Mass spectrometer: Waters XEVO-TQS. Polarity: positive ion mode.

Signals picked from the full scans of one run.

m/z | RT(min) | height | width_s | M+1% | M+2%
191.643 | 0.18 | 4.8e6 | 8 | - | -
203.036 | 0.18 | 4.7e6 | 9 | - | -
183.771 | 0.18 | 4.7e6 | 5 | - | -
142.871 | 0.18 | 4.5e6 | 7 | - | -
183.707 | 0.18 | 4.4e6 | 4 | - | -
173.018 | 0.20 | 1.3e7 | 5 | - | -
173.082 | 0.20 | 1.3e7 | 6 | - | -
173.274 | 0.20 | 1.3e7 | 4 | - | -
173.210 | 0.20 | 1.2e7 | 3 | - | -
172.762 | 0.20 | 1.2e7 | 4 | - | -
172.826 | 0.20 | 1.2e7 | 4 | - | -
172.890 | 0.20 | 1.2e7 | 5 | - | -
173.146 | 0.20 | 1.2e7 | 6 | - | -
172.954 | 0.20 | 1.1e7 | 5 | - | -
172.634 | 0.20 | 1.1e7 | 5 | - | -
172.698 | 0.20 | 1.0e7 | 5 | - | -
173.402 | 0.20 | 9.4e6 | 3 | - | -
127.830 | 0.20 | 8.0e6 | 3 | - | -
127.766 | 0.20 | 6.2e6 | 5 | - | -
174.106 | 0.20 | 6.2e6 | 5 | - | -
173.978 | 0.20 | 6.1e6 | 4 | - | -
173.594 | 0.20 | 5.5e6 | 5 | - | -
174.042 | 0.20 | 5.5e6 | 4 | - | -
127.574 | 0.20 | 5.2e6 | 4 | - | -
218.397 | 0.20 | 5.0e6 | 7 | - | -
110.997 | 0.20 | 4.8e6 | 6 | - | -
183.899 | 0.20 | 4.2e6 | 5 | - | -
110.741 | 0.20 | 4.1e6 | 8 | - | -
217.117 | 0.30 | 4.3e6 | 8 | - | -
216.669 | 0.30 | 4.3e6 | 12 | - | -
194.588 | 0.30 | 4.0e6 | 13 | - | -
194.652 | 0.30 | 3.9e6 | 6 | - | -
135.831 | 0.33 | 5.8e6 | 12 | - | -
135.703 | 0.33 | 5.8e6 | 12 | - | -
135.575 | 0.33 | 5.3e6 | 8 | - | -
135.959 | 0.33 | 5.2e6 | 11 | - | -
135.639 | 0.33 | 5.2e6 | 11 | - | -
136.087 | 0.33 | 5.0e6 | 11 | - | -
135.511 | 0.33 | 4.7e6 | 10 | - | -
136.279 | 0.33 | 4.1e6 | 12 | - | -
135.447 | 0.35 | 5.0e6 | 6 | - | -
136.151 | 0.35 | 4.3e6 | 11 | - | -
136.023 | 0.43 | 5.7e6 | 12 | - | -
268.898 | 0.43 | 5.6e6 | 4 | - | -
136.215 | 0.43 | 5.5e6 | 4 | - | -
267.745 | 0.45 | 2.7e7 | 4 | - | -
268.001 | 0.45 | 2.7e7 | 4 | - | -
267.681 | 0.45 | 2.7e7 | 4 | - | -
267.809 | 0.45 | 2.7e7 | 4 | - | -
268.065 | 0.45 | 2.4e7 | 4 | - | -
267.937 | 0.45 | 2.4e7 | 4 | - | -
267.873 | 0.45 | 2.3e7 | 4 | - | -
267.553 | 0.45 | 2.3e7 | 4 | - | -
268.129 | 0.45 | 2.3e7 | 4 | - | -
267.617 | 0.45 | 2.2e7 | 4 | - | -
268.193 | 0.45 | 2.1e7 | 4 | - | -
267.489 | 0.45 | 2.0e7 | 4 | - | -
267.425 | 0.45 | 1.8e7 | 4 | - | -
268.257 | 0.45 | 1.7e7 | 4 | - | -
268.321 | 0.45 | 1.2e7 | 5 | - | -
268.385 | 0.45 | 9.3e6 | 4 | - | -
268.449 | 0.45 | 6.9e6 | 4 | - | -
267.361 | 0.45 | 6.0e6 | 4 | - | -
135.767 | 0.45 | 5.9e6 | 5 | - | -
135.895 | 0.45 | 4.7e6 | 12 | - | -
268.513 | 0.45 | 4.4e6 | 4 | - | -
269.026 | 0.45 | 4.2e6 | 6 | - | -
269.154 | 0.45 | 4.1e6 | 4 | - | -
61.265 | 1.62 | 6.4e6 | 17 | - | -
121.942 | 2.07 | 4.1e6 | 12 | - | -
137.623 | 2.21 | 4.6e6 | 11 | - | -
149.976 | 2.74 | 3.9e6 | 20 | - | -
227.166 | 2.86 | 4.0e6 | 56 | - | -
150.232 | 3.14 | 4.0e6 | 18 | - | -
216.797 | 3.16 | 4.7e6 | 11 | - | -
388.139 | 3.36 | 4.1e6 | 34 | - | -
388.011 | 3.39 | 4.6e6 | 20 | - | -
173.530 | 3.43 | 4.3e6 | 237 | - | -
173.274 | 3.44 | 5.1e6 | 38 | - | -
173.210 | 3.51 | 4.8e6 | 87 | - | -
431.855 | 3.59 | 5.5e6 | 21 | - | -
173.338 | 3.61 | 5.7e6 | 21 | - | -
173.018 | 3.64 | 4.5e6 | 43 | - | -
172.890 | 3.66 | 4.5e6 | 118 | - | -
432.047 | 3.68 | 5.8e6 | 16 | - | -
431.535 | 3.68 | 4.9e6 | 13 | - | -
431.791 | 3.69 | 6.1e6 | 16 | - | -
431.599 | 3.69 | 4.6e6 | 19 | - | -
432.303 | 3.69 | 4.2e6 | 19 | - | -
432.111 | 3.71 | 5.8e6 | 21 | - | -
431.919 | 3.73 | 6.0e6 | 16 | - | -
173.082 | 3.74 | 4.7e6 | 44 | - | -
432.367 | 3.74 | 4.6e6 | 21 | - | -
172.634 | 3.74 | 4.1e6 | 174 | - | -
431.983 | 3.76 | 6.6e6 | 15 | - | -
431.663 | 3.76 | 6.3e6 | 17 | - | -
431.727 | 3.76 | 6.0e6 | 19 | - | -
120.214 | 3.76 | 4.0e6 | 45 | - | -
432.175 | 3.78 | 5.9e6 | 18 | - | -
432.239 | 3.78 | 5.4e6 | 20 | - | -
173.146 | 3.88 | 5.8e6 | 10 | - | -
172.698 | 3.89 | 4.4e6 | 33 | - | -
127.958 | 4.04 | 3.9e6 | 65 | - | -
476.274 | 4.06 | 7.2e6 | 10 | - | -
475.506 | 4.06 | 5.2e6 | 10 | - | -
476.018 | 4.08 | 1.1e7 | 9 | - | -
475.698 | 4.08 | 1.0e7 | 9 | - | -
475.762 | 4.08 | 9.1e6 | 9 | - | -
476.466 | 4.08 | 5.1e6 | 8 | - | -
476.146 | 4.09 | 1.1e7 | 9 | - | -
475.954 | 4.09 | 1.0e7 | 10 | - | -
476.210 | 4.09 | 1.0e7 | 9 | - | -
476.082 | 4.09 | 9.4e6 | 9 | - | -
476.402 | 4.09 | 8.9e6 | 8 | - | -
476.338 | 4.09 | 6.7e6 | 10 | - | -
477.106 | 4.09 | 4.1e6 | 8 | - | -
475.890 | 4.11 | 9.7e6 | 9 | - | -
475.826 | 4.11 | 8.3e6 | 9 | - | -
475.634 | 4.13 | 7.9e6 | 10 | - | -
475.570 | 4.13 | 6.7e6 | 10 | - | -
476.530 | 4.13 | 5.8e6 | 9 | - | -
120.982 | 4.21 | 4.2e6 | 48 | - | -
256.865 | 4.21 | 4.0e6 | 21 | - | -
217.053 | 4.21 | 3.9e6 | 48 | - | -
172.826 | 4.29 | 4.1e6 | 63 | - | -
128.022 | 4.31 | 4.2e6 | 33 | - | -
520.182 | 4.43 | 1.4e7 | 7 | - | -
520.630 | 4.43 | 4.5e6 | 8 | - | -
520.886 | 4.43 | 4.0e6 | 8 | - | -
519.862 | 4.44 | 1.4e7 | 6 | - | -
520.118 | 4.44 | 1.3e7 | 7 | - | -
520.246 | 4.44 | 1.2e7 | 7 | - | -
519.990 | 4.44 | 1.2e7 | 8 | - | -
519.926 | 4.44 | 1.1e7 | 7 | - | -
519.798 | 4.44 | 1.1e7 | 7 | - | -
520.310 | 4.44 | 1.1e7 | 7 | - | -
519.670 | 4.44 | 1.0e7 | 6 | - | -
520.374 | 4.44 | 8.5e6 | 7 | - | -
520.566 | 4.44 | 5.7e6 | 9 | - | -
520.694 | 4.44 | 4.0e6 | 6 | - | -
521.206 | 4.44 | 4.0e6 | 6 | - | -
520.054 | 4.46 | 1.5e7 | 6 | - | -
519.734 | 4.46 | 1.2e7 | 6 | - | -
519.606 | 4.46 | 1.0e7 | 8 | - | -
520.438 | 4.46 | 8.6e6 | 7 | - | -
520.502 | 4.46 | 7.6e6 | 8 | - | -
519.542 | 4.46 | 6.8e6 | 7 | - | -
520.822 | 4.46 | 4.0e6 | 6 | - | -
489.843 | 4.68 | 4.8e6 | 6 | - | -
490.291 | 4.68 | 4.3e6 | 8 | - | -
489.907 | 4.70 | 6.0e6 | 7 | - | -
490.227 | 4.70 | 5.5e6 | 5 | - | -
490.355 | 4.70 | 5.4e6 | 5 | - | -
489.971 | 4.70 | 5.3e6 | 9 | - | -
490.163 | 4.70 | 5.3e6 | 6 | - | -
489.779 | 4.70 | 5.2e6 | 7 | - | -
490.099 | 4.70 | 5.0e6 | 7 | - | -
489.715 | 4.70 | 4.7e6 | 5 | - | -
604.092 | 4.70 | 4.7e6 | 4 | - | -
489.651 | 4.70 | 4.6e6 | 6 | - | -
603.836 | 4.70 | 4.1e6 | 5 | - | -
489.587 | 4.70 | 4.0e6 | 6 | - | -
490.035 | 4.71 | 6.0e6 | 5 | - | -
563.769 | 4.75 | 1.6e7 | 5 | - | -
563.897 | 4.75 | 1.5e7 | 5 | - | -
563.705 | 4.75 | 1.4e7 | 5 | - | -
563.641 | 4.75 | 1.3e7 | 6 | - | -
564.345 | 4.75 | 1.2e7 | 6 | - | -
564.537 | 4.75 | 6.2e6 | 7 | - | -
564.601 | 4.75 | 5.7e6 | 6 | - | -
564.025 | 4.76 | 1.6e7 | 5 | - | -
564.153 | 4.76 | 1.5e7 | 6 | - | -
563.961 | 4.76 | 1.5e7 | 6 | - | -
564.217 | 4.76 | 1.4e7 | 7 | - | -
564.281 | 4.76 | 1.4e7 | 5 | - | -
564.089 | 4.76 | 1.3e7 | 6 | - | -
563.833 | 4.76 | 1.3e7 | 6 | - | -
563.577 | 4.76 | 9.3e6 | 8 | - | -
564.409 | 4.76 | 9.3e6 | 7 | - | -
564.473 | 4.76 | 7.5e6 | 7 | - | -
563.513 | 4.76 | 5.3e6 | 6 | - | -
565.241 | 4.76 | 4.5e6 | 8 | - | -
564.857 | 4.76 | 4.5e6 | 4 | - | -
564.665 | 4.76 | 4.4e6 | 5 | - | -
564.729 | 4.76 | 4.4e6 | 6 | - | -
564.921 | 4.76 | 4.4e6 | 5 | - | -
564.793 | 4.76 | 4.3e6 | 9 | - | -
564.985 | 4.76 | 4.3e6 | 6 | - | -
565.305 | 4.76 | 4.1e6 | 4 | - | -
565.113 | 4.78 | 4.6e6 | 4 | - | -
648.064 | 4.98 | 4.3e6 | 6 | - | -
534.007 | 5.00 | 6.4e6 | 7 | - | -
534.071 | 5.00 | 6.3e6 | 8 | - | -
534.135 | 5.00 | 5.9e6 | 5 | - | -
533.687 | 5.00 | 5.3e6 | 6 | - | -
534.263 | 5.00 | 4.7e6 | 7 | - | -
533.559 | 5.00 | 4.6e6 | 5 | - | -
647.872 | 5.00 | 4.6e6 | 5 | - | -
647.680 | 5.00 | 4.6e6 | 4 | - | -
648.256 | 5.00 | 4.5e6 | 4 | - | -
647.936 | 5.00 | 4.4e6 | 4 | - | -
648.128 | 5.00 | 4.3e6 | 5 | - | -
648.000 | 5.00 | 4.2e6 | 6 | - | -
533.943 | 5.01 | 7.9e6 | 6 | - | -
534.199 | 5.01 | 7.2e6 | 6 | - | -
533.879 | 5.01 | 6.8e6 | 5 | - | -
533.751 | 5.01 | 6.2e6 | 5 | - | -
534.327 | 5.01 | 5.3e6 | 6 | - | -
534.455 | 5.01 | 5.1e6 | 7 | - | -
533.623 | 5.01 | 5.0e6 | 7 | - | -
534.391 | 5.01 | 4.1e6 | 6 | - | -
608.061 | 5.03 | 1.6e7 | 5 | - | -
608.253 | 5.03 | 1.6e7 | 5 | - | -
607.933 | 5.03 | 1.5e7 | 5 | - | -
608.125 | 5.03 | 1.4e7 | 5 | - | -
607.869 | 5.03 | 1.4e7 | 6 | - | -
608.189 | 5.03 | 1.3e7 | 5 | - | -
608.381 | 5.03 | 1.2e7 | 5 | - | -
608.317 | 5.03 | 1.2e7 | 6 | - | -
607.741 | 5.03 | 1.1e7 | 7 | - | -
608.509 | 5.03 | 9.8e6 | 5 | - | -
607.677 | 5.03 | 9.6e6 | 7 | - | -
609.213 | 5.03 | 8.2e6 | 4 | - | -
608.957 | 5.03 | 5.6e6 | 4 | - | -
533.815 | 5.03 | 5.4e6 | 6 | - | -
608.893 | 5.03 | 5.1e6 | 5 | - | -
609.149 | 5.03 | 5.0e6 | 6 | - | -
609.277 | 5.03 | 4.1e6 | 5 | - | -
607.805 | 5.05 | 1.4e7 | 5 | - | -
607.997 | 5.05 | 1.4e7 | 5 | - | -
608.445 | 5.05 | 9.4e6 | 5 | - | -
607.613 | 5.05 | 8.1e6 | 7 | - | -
608.573 | 5.05 | 6.9e6 | 6 | - | -
607.549 | 5.05 | 5.8e6 | 5 | - | -
608.765 | 5.05 | 5.7e6 | 4 | - | -
608.701 | 5.05 | 5.4e6 | 6 | - | -
608.637 | 5.05 | 5.0e6 | 5 | - | -
609.085 | 5.05 | 3.9e6 | 7 | - | -
608.829 | 5.06 | 6.9e6 | 5 | - | -
454.448 | 5.06 | 4.7e6 | 8 | - | -
452.848 | 5.08 | 1.6e7 | 10 | - | -
454.000 | 5.08 | 5.9e6 | 9 | - | -
453.936 | 5.08 | 5.7e6 | 10 | - | -
454.064 | 5.08 | 5.1e6 | 10 | - | -
453.232 | 5.10 | 1.9e7 | 10 | - | -
452.912 | 5.10 | 1.9e7 | 8 | - | -
452.720 | 5.10 | 1.4e7 | 9 | - | -
452.656 | 5.10 | 1.2e7 | 10 | - | -
452.592 | 5.10 | 1.0e7 | 10 | - | -
453.488 | 5.10 | 9.5e6 | 9 | - | -
453.680 | 5.10 | 6.3e6 | 10 | - | -
452.528 | 5.10 | 6.2e6 | 9 | - | -
475.186 | 5.10 | 4.6e6 | 14 | - | -
474.866 | 5.10 | 4.5e6 | 11 | - | -
475.122 | 5.10 | 4.5e6 | 11 | - | -
474.994 | 5.10 | 4.1e6 | 10 | - | -
453.104 | 5.11 | 2.1e7 | 7 | - | -
453.040 | 5.11 | 2.0e7 | 9 | - | -
453.168 | 5.11 | 1.9e7 | 9 | - | -
452.976 | 5.11 | 1.6e7 | 10 | - | -
452.784 | 5.11 | 1.6e7 | 9 | - | -
453.296 | 5.11 | 1.5e7 | 10 | - | -
453.424 | 5.11 | 1.5e7 | 9 | - | -
453.360 | 5.11 | 1.4e7 | 11 | - | -
454.192 | 5.11 | 6.4e6 | 8 | - | -
454.320 | 5.11 | 5.6e6 | 9 | - | -
474.802 | 5.11 | 4.8e6 | 10 | - | -
453.808 | 5.11 | 4.7e6 | 11 | - | -
454.256 | 5.11 | 4.4e6 | 12 | - | -
453.552 | 5.13 | 6.8e6 | 11 | - | -
453.616 | 5.13 | 6.6e6 | 10 | - | -
454.128 | 5.13 | 6.3e6 | 10 | - | -
453.744 | 5.13 | 5.9e6 | 11 | - | -
453.872 | 5.15 | 5.4e6 | 12 | - | -
172.762 | 5.15 | 4.1e6 | 121 | - | -
278.434 | 5.25 | 4.2e6 | 95 | - | -
578.618 | 5.26 | 5.0e6 | 5 | - | -
579.130 | 5.26 | 4.0e6 | 6 | - | -
651.968 | 5.28 | 1.2e7 | 6 | - | -
651.904 | 5.28 | 1.0e7 | 6 | - | -
651.648 | 5.28 | 1.0e7 | 5 | - | -
651.776 | 5.28 | 1.0e7 | 6 | - | -
577.914 | 5.28 | 9.5e6 | 7 | - | -
578.170 | 5.28 | 9.0e6 | 7 | - | -
578.234 | 5.28 | 8.6e6 | 7 | - | -
578.298 | 5.28 | 7.7e6 | 6 | - | -
577.722 | 5.28 | 7.4e6 | 7 | - | -
652.416 | 5.28 | 6.9e6 | 6 | - | -
652.608 | 5.28 | 6.6e6 | 4 | - | -
577.594 | 5.28 | 6.3e6 | 7 | - | -
652.736 | 5.28 | 5.7e6 | 4 | - | -
652.800 | 5.28 | 5.0e6 | 5 | - | -
578.426 | 5.28 | 4.8e6 | 7 | - | -
652.672 | 5.28 | 4.3e6 | 7 | - | -
652.288 | 5.30 | 1.2e7 | 6 | - | -
651.840 | 5.30 | 1.1e7 | 6 | - | -
652.032 | 5.30 | 1.1e7 | 6 | - | -
578.042 | 5.30 | 1.0e7 | 6 | - | -
652.096 | 5.30 | 1.0e7 | 6 | - | -
652.224 | 5.30 | 9.9e6 | 6 | - | -
578.106 | 5.30 | 9.5e6 | 6 | - | -
577.850 | 5.30 | 9.3e6 | 7 | - | -
577.978 | 5.30 | 9.1e6 | 7 | - | -
651.712 | 5.30 | 8.6e6 | 6 | - | -
652.352 | 5.30 | 8.6e6 | 7 | - | -
577.658 | 5.30 | 8.4e6 | 6 | - | -
578.362 | 5.30 | 8.2e6 | 6 | - | -
577.786 | 5.30 | 8.1e6 | 7 | - | -
652.160 | 5.30 | 8.0e6 | 8 | - | -
578.490 | 5.30 | 6.4e6 | 5 | - | -
652.480 | 5.30 | 6.3e6 | 8 | - | -
651.584 | 5.30 | 5.6e6 | 4 | - | -
652.544 | 5.30 | 5.2e6 | 6 | - | -
578.874 | 5.30 | 4.6e6 | 4 | - | -
578.746 | 5.31 | 4.1e6 | 5 | - | -
189.595 | 5.33 | 3.9e6 | 18 | - | -
132.823 | 5.43 | 4.0e6 | 70 | - | -
149.272 | 5.50 | 5.1e6 | 13 | - | -
696.196 | 5.51 | 4.7e6 | 8 | - | -
622.078 | 5.53 | 1.1e7 | 6 | - | -
621.822 | 5.53 | 1.0e7 | 6 | - | -
621.886 | 5.53 | 8.9e6 | 7 | - | -
621.630 | 5.53 | 6.9e6 | 7 | - | -
696.004 | 5.53 | 6.5e6 | 6 | - | -
696.132 | 5.53 | 6.5e6 | 6 | - | -
622.462 | 5.53 | 6.5e6 | 5 | - | -
696.260 | 5.53 | 6.1e6 | 7 | - | -
621.566 | 5.53 | 5.5e6 | 5 | - | -
695.812 | 5.53 | 5.5e6 | 6 | - | -
695.876 | 5.53 | 5.4e6 | 7 | - | -
695.940 | 5.53 | 5.3e6 | 6 | - | -
695.748 | 5.53 | 4.8e6 | 6 | - | -
622.718 | 5.53 | 4.7e6 | 5 | - | -
695.620 | 5.53 | 4.2e6 | 5 | - | -
696.324 | 5.53 | 4.1e6 | 6 | - | -
622.782 | 5.53 | 4.0e6 | 4 | - | -
622.206 | 5.55 | 9.8e6 | 6 | - | -
621.694 | 5.55 | 9.6e6 | 6 | - | -
622.142 | 5.55 | 9.4e6 | 6 | - | -
622.334 | 5.55 | 9.4e6 | 6 | - | -
621.950 | 5.55 | 9.2e6 | 6 | - | -
622.270 | 5.55 | 9.1e6 | 6 | - | -
622.014 | 5.55 | 9.1e6 | 6 | - | -
621.758 | 5.55 | 8.1e6 | 7 | - | -
696.068 | 5.55 | 7.1e6 | 7 | - | -
622.398 | 5.55 | 6.1e6 | 7 | - | -
622.526 | 5.55 | 5.7e6 | 6 | - | -
622.654 | 5.55 | 4.7e6 | 5 | - | -
622.590 | 5.55 | 4.4e6 | 6 | - | -
191.835 | 5.68 | 4.2e6 | 29 | - | -
739.847 | 5.75 | 4.1e6 | 4 | - | -
665.729 | 5.76 | 5.6e6 | 5 | - | -
666.177 | 5.76 | 5.5e6 | 5 | - | -
666.113 | 5.76 | 5.0e6 | 7 | - | -
740.231 | 5.76 | 4.6e6 | 5 | - | -
666.305 | 5.76 | 4.4e6 | 6 | - | -
666.369 | 5.76 | 4.1e6 | 5 | - | -
740.103 | 5.76 | 4.0e6 | 5 | - | -
666.049 | 5.78 | 7.1e6 | 5 | - | -
665.793 | 5.78 | 6.9e6 | 4 | - | -
665.921 | 5.78 | 5.9e6 | 7 | - | -
665.985 | 5.78 | 5.8e6 | 7 | - | -
740.167 | 5.78 | 4.2e6 | 6 | - | -
665.857 | 5.80 | 4.7e6 | 7 | - | -
666.241 | 5.80 | 4.3e6 | 6 | - | -
173.786 | 5.88 | 4.0e6 | 53 | - | -
227.294 | 5.90 | 5.0e6 | 50 | - | -
191.899 | 5.90 | 4.2e6 | 57 | - | -
174.170 | 5.93 | 4.0e6 | 77 | - | -
189.851 | 5.97 | 4.0e6 | 71 | - | -
176.410 | 6.00 | 4.2e6 | 36 | - | -
173.658 | 6.02 | 4.5e6 | 83 | - | -
203.100 | 6.07 | 4.0e6 | 14 | - | -
216.605 | 6.22 | 4.5e6 | 28 | - | -
173.722 | 6.25 | 4.0e6 | 136 | - | -
226.910 | 6.28 | 5.1e6 | 57 | - | -
253.984 | 6.30 | 4.2e6 | 16 | - | -
254.112 | 6.30 | 4.2e6 | 18 | - | -
137.879 | 6.32 | 4.1e6 | 14 | - | -
120.150 | 6.32 | 3.9e6 | 31 | - | -
227.102 | 6.37 | 5.4e6 | 142 | - | -
192.155 | 6.37 | 4.7e6 | 81 | - | -
194.972 | 6.38 | 4.3e6 | 48 | - | -
226.142 | 6.38 | 4.0e6 | 21 | - | -
226.078 | 6.40 | 4.8e6 | 20 | - | -
225.950 | 6.40 | 4.5e6 | 26 | - | -
195.100 | 6.40 | 4.0e6 | 46 | - | -
225.886 | 6.40 | 4.0e6 | 18 | - | -
226.014 | 6.40 | 3.9e6 | 38 | - | -
189.723 | 6.42 | 4.5e6 | 21 | - | -
226.206 | 6.42 | 3.9e6 | 14 | - | -
225.822 | 6.45 | 7.0e6 | 10 | - | -
225.694 | 6.45 | 5.0e6 | 22 | - | -
225.758 | 6.47 | 4.2e6 | 27 | - | -
190.043 | 6.47 | 4.0e6 | 132 | - | -
175.322 | 6.50 | 4.4e6 | 72 | - | -
75.090 | 6.57 | 1.3e7 | 182 | - | -
127.958 | 6.60 | 4.2e6 | 26 | - | -
150.296 | 6.63 | 4.0e6 | 91 | - | -
174.042 | 6.65 | 4.5e6 | 187 | - | -
